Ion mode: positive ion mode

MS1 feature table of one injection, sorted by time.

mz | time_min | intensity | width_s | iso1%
534.496 | 16.13 | 3.1e1 | 7 | -
357.267 | 16.13 | 2.7e1 | 6 | -
651.657 | 16.13 | 2.6e1 | 9 | -
682.637 | 16.13 | 2.6e1 | 5 | -
385.306 | 16.13 | 2.6e1 | 6 | -
141.965 | 16.13 | 2.5e1 | 6 | -
511.499 | 16.13 | 1.9e1 | 4 | -
715.206 | 16.13 | 1.9e1 | 6 | -
542.570 | 16.13 | 1.8e1 | 8 | -
101.509 | 16.13 | 1.1e1 | 4 | -
171.152 | 16.13 | 1.0e1 | 6 | -
574.538 | 16.13 | 4.4e1 | 9 | -
602.558 | 16.13 | 3.9e1 | 5 | -
656.621 | 16.13 | 3.3e1 | 3 | -
547.496 | 16.13 | 2.4e1 | 20 | -
700.679 | 16.13 | 2.3e1 | 8 | -
714.678 | 16.13 | 2.2e1 | 5 | -
694.722 | 16.13 | 2.1e1 | 10 | -
641.561 | 16.13 | 1.6e1 | 5 | -
654.625 | 16.14 | 2.7e1 | 4 | -
273.171 | 16.14 | 1.7e1 | 8 | -
626.661 | 16.14 | 1.2e1 | 3 | -
165.996 | 16.14 | 1.0e1 | 5 | -
621.617 | 16.15 | 3.6e1 | 12 | -
569.592 | 16.15 | 3.0e1 | 6 | -
520.479 | 16.15 | 2.5e1 | 9 | -
102.093 | 16.15 | 1.8e1 | 6 | -
691.510 | 16.15 | 1.5e1 | 3 | -
575.424 | 16.15 | 1.3e1 | 5 | -
105.955 | 16.15 | 1.1e1 | 3 | -
761.580 | 16.15 | 9.1e0 | 3 | -
536.520 | 16.16 | 4.8e1 | 9 | -
605.590 | 16.16 | 4.0e1 | 9 | -
595.601 | 16.16 | 3.9e1 | 13 | -
243.888 | 16.16 | 3.3e1 | 9 | -
534.509 | 16.16 | 2.8e1 | 3 | -
413.282 | 16.16 | 2.6e1 | 4 | -
480.442 | 16.16 | 1.8e1 | 5 | -
724.688 | 16.16 | 1.4e1 | 5 | -
672.642 | 16.17 | 4.4e1 | 5 | -
554.563 | 16.17 | 4.2e1 | 3 | -
223.992 | 16.17 | 2.8e1 | 5 | -
629.569 | 16.17 | 2.2e1 | 4 | -
245.883 | 16.17 | 1.5e1 | 6 | -
355.284 | 16.17 | 1.2e1 | 4 | -
530.476 | 16.17 | 1.1e1 | 4 | -
111.522 | 16.18 | 4.0e1 | 11 | -
540.548 | 16.18 | 3.7e1 | 6 | -
551.533 | 16.18 | 3.4e1 | 8 | -
666.678 | 16.18 | 2.7e1 | 3 | -
647.630 | 16.18 | 2.7e1 | 5 | -
613.545 | 16.18 | 2.3e1 | 2 | -
612.635 | 16.18 | 2.0e1 | 5 | -
541.563 | 16.18 | 1.9e1 | 3 | -
112.091 | 16.18 | 1.8e1 | 11 | -
250.178 | 16.18 | 1.5e1 | 4 | -
527.530 | 16.18 | 1.4e1 | 5 | -
581.582 | 16.18 | 4.5e1 | 17 | -
623.628 | 16.18 | 3.4e1 | 12 | -
357.261 | 16.18 | 3.3e1 | 5 | -
560.523 | 16.18 | 3.2e1 | 16 | -
482.478 | 16.18 | 2.5e1 | 5 | -
712.662 | 16.18 | 1.7e1 | 8 | -
667.701 | 16.18 | 1.6e1 | 5 | -
545.489 | 16.18 | 1.5e1 | 6 | -
142.993 | 16.18 | 1.2e1 | 4 | -
457.345 | 16.18 | 1.1e1 | 5 | -
603.558 | 16.19 | 3.9e1 | 9 | -
470.468 | 16.19 | 1.6e1 | 7 | -
284.922 | 16.19 | 1.4e1 | 6 | -
662.650 | 16.20 | 4.2e1 | 5 | -
589.553 | 16.20 | 3.3e1 | 4 | -
649.643 | 16.20 | 3.1e1 | 6 | -
643.601 | 16.20 | 2.8e1 | 8 | -
537.524 | 16.20 | 2.8e1 | 11 | -
506.476 | 16.20 | 2.6e1 | 5 | -
690.697 | 16.20 | 2.3e1 | 3 | -
834.544 | 16.20 | 2.1e1 | 6 | -
655.589 | 16.20 | 1.8e1 | 7 | -
927.247 | 16.20 | 1.7e1 | 7 | -
664.668 | 16.21 | 4.2e1 | 5 | -
614.545 | 16.21 | 3.7e1 | 3 | -
619.589 | 16.21 | 3.7e1 | 10 | -
574.527 | 16.21 | 3.1e1 | 5 | -
677.678 | 16.21 | 2.3e1 | 3 | -
523.503 | 16.21 | 2.0e1 | 7 | -
145.958 | 16.21 | 1.9e1 | 5 | -
443.340 | 16.21 | 1.9e1 | 7 | -
526.429 | 16.21 | 1.6e1 | 5 | -
692.690 | 16.22 | 3.1e1 | 5 | -
657.604 | 16.22 | 1.8e1 | 3 | -
170.103 | 16.22 | 1.6e1 | 3 | -
149.027 | 16.22 | 1.2e1 | 3 | -
687.651 | 16.23 | 2.4e1 | 5 | -
555.567 | 16.23 | 2.0e1 | 5 | -
441.328 | 16.23 | 1.3e1 | 5 | -
101.509 | 16.23 | 1.1e1 | 3 | -
602.566 | 16.24 | 4.5e1 | 3 | -
656.621 | 16.24 | 3.1e1 | 5 | -
658.634 | 16.24 | 3.0e1 | 4 | -
